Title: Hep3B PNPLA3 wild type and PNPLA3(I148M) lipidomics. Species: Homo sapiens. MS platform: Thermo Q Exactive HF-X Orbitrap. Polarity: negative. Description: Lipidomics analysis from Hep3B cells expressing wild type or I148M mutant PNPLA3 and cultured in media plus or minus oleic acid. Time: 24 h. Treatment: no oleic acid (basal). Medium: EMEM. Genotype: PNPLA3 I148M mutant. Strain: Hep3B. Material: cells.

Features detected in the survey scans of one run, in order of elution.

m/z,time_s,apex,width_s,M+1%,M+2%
380.0823,48,7.0e4,4,-,-
384.9352,52,3.0e5,5,6,-
452.9225,52,2.5e5,6,12,-
242.9432,52,1.7e5,13,-,-
267.0734,52,8.5e4,9,-,-
310.9308,52,7.6e4,8,-,-
243.0619,52,7.0e4,9,-,-
249.9636,52,5.8e4,5,-,-
860.8481,52,5.7e4,9,-,-
714.8440,52,5.0e4,4,-,-
231.9917,52,4.8e4,6,-,-
510.8810,52,4.7e4,5,-,-
306.9189,52,4.6e4,5,-,-
442.8938,52,4.6e4,6,-,-
374.9063,52,4.5e4,6,-,-
217.9760,52,4.3e4,6,-,-
646.8562,52,4.0e4,7,-,-
578.8687,52,3.9e4,7,-,-
238.9312,52,3.9e4,4,-,-
202.9283,53,2.1e5,4,-,-
588.8974,53,2.0e5,8,11,-
520.9098,53,2.0e5,8,13,-
226.9656,53,1.8e5,7,15,18
312.0949,53,1.7e5,11,14,-
656.8850,53,1.4e5,8,14,-
724.8727,53,1.2e5,6,11,-
369.0437,53,8.3e4,7,19,-
294.9532,53,8.0e4,7,20,-
792.8601,53,7.3e4,7,-,-
362.9408,53,7.0e4,7,-,-
298.9428,53,4.9e4,6,-,-
248.9020,54,1.2e5,8,8,13
497.3346,54,8.2e4,5,-,-
565.3215,54,7.0e4,7,38,-
487.3054,54,6.3e4,7,26,36
611.3113,54,5.8e4,7,45,-
514.3244,54,3.4e4,9,22,-
220.8770,55,7.4e4,11,-,-
222.8777,56,1.1e5,11,-,-
227.0710,56,1.1e5,6,-,-
219.8782,56,7.0e4,11,-,-
216.8792,56,6.5e4,11,-,-
224.8799,56,5.6e4,11,-,-
218.8774,56,4.0e4,12,-,-
219.0484,56,4.0e4,8,-,-
305.0819,56,4.0e4,5,-,-
333.1130,56,3.9e4,10,-,-
305.1182,58,1.9e5,9,22,-
447.1341,58,1.4e5,7,26,-
211.0971,58,8.9e4,9,10,-
543.0729,58,7.0e4,8,30,-
517.2021,58,4.8e4,8,32,-
221.8784,58,4.2e4,10,-,-
205.0134,58,4.0e4,6,-,-
582.8805,58,4.0e4,10,-,-
419.1111,58,4.0e4,11,27,-
242.1759,58,1.6e5,8,18,-
411.1601,58,8.8e4,12,33,-
922.4808,58,4.2e4,11,55,-
514.8929,58,4.2e4,10,-,-
473.1815,59,4.4e4,8,26,-
491.1922,60,1.2e5,10,28,6
295.1549,61,1.0e5,9,16,-
445.1866,61,4.1e4,9,-,-
433.1402,64,1.9e5,8,24,-
423.1636,66,8.7e4,8,21,-
365.1068,67,4.1e4,7,-,-
212.8814,67,4.0e4,12,-,-
239.0669,69,4.1e4,5,-,-
236.1051,70,7.1e4,10,-,-
271.0159,70,6.3e4,13,-,-
239.1286,71,2.6e5,8,15,-
297.1528,71,1.8e5,7,18,-
221.1544,71,5.2e4,9,-,-
356.0752,71,5.9e4,7,20,-
242.0820,73,2.5e5,8,18,-
387.2865,73,1.2e5,8,20,-
308.0751,73,7.6e4,9,-,-
293.1396,79,5.3e4,10,-,-
433.1403,80,1.1e5,6,31,-
353.2004,81,1.8e5,7,15,6
388.1555,81,1.1e5,12,29,-
397.2264,84,8.5e4,10,20,-
280.1554,85,6.2e4,11,17,-
502.1486,86,4.6e4,12,-,-
325.1843,90,2.5e5,16,20,5
586.3151,93,4.5e4,8,34,-
498.2627,94,1.0e5,7,29,-
481.2573,94,4.8e4,8,25,-
619.2888,94,4.4e4,5,34,-
311.1687,95,2.9e5,10,20,2
415.3177,97,4.0e4,8,28,-
353.2004,98,2.8e5,6,18,4
221.1544,98,4.5e4,10,18,-
378.2860,98,3.8e4,7,24,-
397.2264,102,1.5e5,7,23,-
512.2992,104,3.0e5,8,25,7
339.1998,105,1.4e5,24,20,-
441.2527,105,8.3e4,6,24,-
452.2784,105,4.0e4,8,-,-
